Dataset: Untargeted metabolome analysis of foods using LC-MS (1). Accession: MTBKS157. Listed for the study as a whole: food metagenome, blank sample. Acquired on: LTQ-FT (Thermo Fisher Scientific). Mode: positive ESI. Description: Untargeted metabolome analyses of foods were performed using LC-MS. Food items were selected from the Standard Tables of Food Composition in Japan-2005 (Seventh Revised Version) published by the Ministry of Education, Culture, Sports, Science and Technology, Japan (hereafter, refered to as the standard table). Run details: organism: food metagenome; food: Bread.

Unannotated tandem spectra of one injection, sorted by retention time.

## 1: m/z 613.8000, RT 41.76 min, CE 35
498.3918=25, 531.6027=25, 536.8878=35, 544.2708=41, 545.4057=100, 549.1203=24, 553.7261=30, 589.0805=25, 595.2056=57, 596.3154=33, 597.3832=26, 598.7765=27, 599.7051=41, 601.3216=40, 601.9832=39, 603.2056=46, 603.9156=26, 604.5217=42

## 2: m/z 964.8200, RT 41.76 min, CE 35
428.8034=26, 843.0905=37, 902.6074=50, 911.0488=77, 918.3625=46, 924.1953=46, 929.5751=95, 940.1133=36, 940.8604=57, 942.2041=28, 943.5146=92, 945.3403=31, 947.2727=100, 952.2124=42, 952.9292=32, 953.5521=28, 955.2263=27, 956.0703=75

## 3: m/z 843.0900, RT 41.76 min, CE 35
593.5276=29, 651.5023=22, 658.1105=30, 719.2228=35, 750.0954=54, 763.2149=39, 787.9536=32, 793.9631=25, 798.4803=45, 799.5757=28, 803.1498=34, 804.6671=36, 814.7192=24, 817.9607=35, 821.4286=35, 825.0093=100, 827.9321=33, 831.5026=31

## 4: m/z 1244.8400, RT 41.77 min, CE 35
963.9089=29, 974.6827=26, 981.4261=29, 1025.6968=27, 1106.6245=41, 1143.5868=30, 1159.1403=54, 1160.1333=20, 1162.8718=17, 1184.8430=41, 1198.0146=32, 1199.2664=77, 1214.4707=29, 1216.1692=75, 1224.7795=47, 1226.4965=100, 1229.3313=67, 1232.9822=24

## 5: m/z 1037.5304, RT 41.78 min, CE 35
598.4563=25, 787.2672=43, 826.8954=26, 853.3374=26, 854.6272=30, 862.6971=29, 892.5873=38, 921.2163=35, 945.1995=39, 958.7742=35, 969.6311=51, 982.6527=82, 986.2457=33, 1010.6260=55, 1019.9783=31, 1022.4749=44, 1023.7424=100

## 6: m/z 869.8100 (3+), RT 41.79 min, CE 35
292.1620=8, 528.3793=7, 857.8383=8, 858.4436=16, 918.6713=7, 971.4099=6, 975.2316=11, 1040.3435=18, 1050.0125=7, 1129.9341=11, 1145.4312=7, 1158.4833=100, 1159.3195=8, 1181.0466=9, 1181.9041=11, 1195.9918=22, 1874.9244=20, 1966.4928=9

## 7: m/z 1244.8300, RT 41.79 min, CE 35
879.9448=62, 910.4650=60, 931.2637=55, 955.6731=73, 977.6400=81, 1013.8579=66, 1017.6167=56, 1039.7915=61, 1091.6458=81, 1102.7064=54, 1194.4287=91, 1199.1539=83, 1208.3347=67, 1208.9583=63, 1217.4587=77, 1220.6750=100, 1226.2729=51, 1227.4325=67

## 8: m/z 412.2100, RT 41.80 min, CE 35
184.1008=44, 393.3302=13, 394.2577=100

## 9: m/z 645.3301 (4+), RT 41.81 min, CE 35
583.8839=33, 591.4872=28, 600.4992=17, 619.9960=47, 624.4550=60, 625.2474=17, 627.5898=74, 628.5647=21, 631.1740=19, 631.9780=100, 637.0521=25, 730.3455=26, 739.5955=45, 745.6876=21, 772.5969=19, 777.9084=23, 1902.1078=21, 1965.6932=49

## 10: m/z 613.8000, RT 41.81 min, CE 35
355.2253=51, 498.7578=30, 499.4303=28, 513.1358=27, 520.7756=46, 531.2960=40, 538.2153=26, 540.4819=37, 542.1760=35, 545.6143=100, 549.9892=79, 560.0740=91, 569.9937=36, 580.4247=84, 586.6761=49, 592.4084=59, 595.4082=30, 604.9782=95

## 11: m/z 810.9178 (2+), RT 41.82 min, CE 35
567.6205=31, 672.8343=47, 712.4055=31, 729.0803=25, 754.6354=31, 784.1082=100, 785.8708=45, 791.8062=24, 794.3615=63, 802.0071=67, 884.4729=48, 941.9407=53, 961.3895=36, 1005.0386=25, 1038.7671=30, 1048.7625=36, 1098.7178=47, 1115.9465=36

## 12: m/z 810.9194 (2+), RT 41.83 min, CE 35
729.9984=8, 769.0056=28, 775.0538=7, 782.8919=4, 784.0322=100, 792.9091=13, 793.7805=6, 857.9899=5, 859.8428=3, 925.4378=4, 938.0886=7

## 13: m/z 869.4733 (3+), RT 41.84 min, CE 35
528.4204=7, 857.9907=20, 975.2492=12, 1025.0057=8, 1040.1558=14, 1040.9099=12, 1050.7517=10, 1129.8513=16, 1158.4852=100, 1159.3384=20, 1196.0181=26, 1196.7294=9, 1960.9967=7, 1964.9296=22, 1972.5531=8, 1985.1115=10, 1986.8439=8, 1997.5363=24

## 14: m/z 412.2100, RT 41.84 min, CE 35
184.0253=29, 393.2111=6, 394.3455=100, 403.4134=5

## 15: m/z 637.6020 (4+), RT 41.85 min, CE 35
433.3613=7, 553.7265=7, 582.0427=12, 596.2855=35, 614.4365=6, 622.6015=5, 623.4517=12, 624.9050=6, 626.0049=14, 705.5433=100, 775.6069=94, 794.6869=60, 1919.2150=10, 1957.8997=6, 1980.4030=5, 1984.6666=11, 1989.1115=87, 1993.7179=11

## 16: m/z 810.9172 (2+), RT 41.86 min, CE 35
682.4553=29, 748.6275=46, 766.9760=30, 769.7272=29, 777.5594=22, 784.0994=100, 790.2394=37, 792.0280=24, 792.6285=94, 793.3138=41, 794.2881=25, 858.7250=23, 915.0854=22, 970.2059=26, 978.0660=64, 979.4119=23, 1028.2207=28, 1092.0051=26

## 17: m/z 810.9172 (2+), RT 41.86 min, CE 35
729.9887=6, 768.9142=26, 769.5663=6, 774.8902=4, 775.5003=3, 784.1169=100, 788.0118=7, 793.1783=16, 976.6306=3, 994.5668=3, 1167.6196=4

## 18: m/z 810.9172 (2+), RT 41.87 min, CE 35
769.3841=23, 775.4864=11, 784.3866=100, 785.1049=7, 793.3834=9, 884.5265=3

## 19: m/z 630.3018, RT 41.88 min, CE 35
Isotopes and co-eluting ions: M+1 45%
451.3241=6, 534.3870=4, 546.3796=13, 558.2576=5, 576.3304=31, 594.3882=11, 612.3509=100, 619.0187=4, 620.6560=4

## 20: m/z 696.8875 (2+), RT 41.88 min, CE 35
437.2433=9, 550.0667=9, 568.3896=22, 573.4763=9, 607.2548=7, 630.6964=16, 639.4213=14, 678.6873=9, 679.5608=7, 681.0126=6, 682.6932=9, 686.1628=8, 688.1311=100, 769.6905=18, 826.5940=30, 939.7138=10, 1135.6724=12, 1260.8452=12

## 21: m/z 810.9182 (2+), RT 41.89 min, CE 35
716.9968=4, 726.7167=3, 729.6750=5, 746.6080=5, 768.9411=34, 774.9002=10, 784.0060=100, 784.6088=8, 785.2142=3, 792.8564=11, 793.7406=6, 795.5110=5, 859.4597=5, 939.1559=3, 978.3997=5, 979.1580=6, 1038.3923=4, 1167.7767=3

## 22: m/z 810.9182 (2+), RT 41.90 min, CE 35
664.8162=12, 746.1633=14, 774.9601=20, 780.5797=20, 783.9370=54, 791.2147=32, 799.9602=33, 801.9053=24, 851.1979=24, 890.1400=12, 910.9079=22, 921.5190=28, 927.5046=14, 977.9737=47, 978.6851=100, 1002.3539=13, 1029.9558=13, 1352.2887=21

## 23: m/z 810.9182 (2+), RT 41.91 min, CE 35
730.5094=5, 768.9639=6, 769.5717=22, 775.3277=7, 784.4940=100, 793.4410=13

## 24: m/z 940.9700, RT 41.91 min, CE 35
774.9017=3, 778.5974=10, 817.4999=16, 818.1613=4, 832.6591=100, 841.4600=4, 850.3412=6, 863.6482=3, 874.3632=4, 894.1179=5, 907.1374=3, 913.3588=9, 919.9951=10, 922.3600=12, 923.0075=7, 925.9993=6, 927.6901=4

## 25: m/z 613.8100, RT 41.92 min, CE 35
498.2353=15, 526.7424=14, 531.4865=100, 545.5976=18, 550.5901=21, 559.5443=14, 560.3792=21, 564.0767=19, 586.4635=16, 587.5930=13, 595.4869=19, 596.4531=41, 599.7454=17, 601.0388=13, 602.2167=15, 603.9860=22, 604.9555=33, 606.0082=19

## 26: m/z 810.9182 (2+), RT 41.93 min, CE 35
730.5342=3, 769.3876=24, 775.4847=9, 784.5132=100, 791.8060=3, 793.4431=15

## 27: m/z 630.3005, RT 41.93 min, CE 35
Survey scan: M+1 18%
451.3484=5, 546.4330=14, 558.3655=4, 576.3142=35, 594.3253=10, 612.3055=100

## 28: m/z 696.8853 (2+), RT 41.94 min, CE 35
437.0571=8, 549.9120=12, 567.4423=11, 568.6038=35, 573.4212=8, 639.6187=25, 678.2038=8, 680.0471=11, 682.4672=17, 688.1519=100, 769.5943=12, 826.6304=37, 827.5582=10, 939.7144=9, 959.6934=8, 1135.7588=13, 1260.6888=9, 1261.3712=8

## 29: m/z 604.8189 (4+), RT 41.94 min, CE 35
327.0846=11, 566.3447=8, 579.2637=12, 584.0219=65, 587.0862=29, 591.6125=100, 669.8401=19, 679.7250=30, 685.6353=39, 691.6655=42, 693.4139=10, 697.5558=20, 702.0743=11, 712.4821=14, 718.7322=21, 724.6571=30, 730.5191=20, 1976.5712=45

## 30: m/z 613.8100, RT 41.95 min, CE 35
438.8834=24, 470.6993=16, 531.4579=100, 543.8734=27, 545.5410=12, 550.4531=26, 551.5045=9, 563.9896=16, 572.5907=11, 574.7224=9, 580.7499=10, 586.8674=22, 588.2728=34, 589.3052=13, 596.3278=21, 601.2623=23, 602.8143=19, 604.6855=11
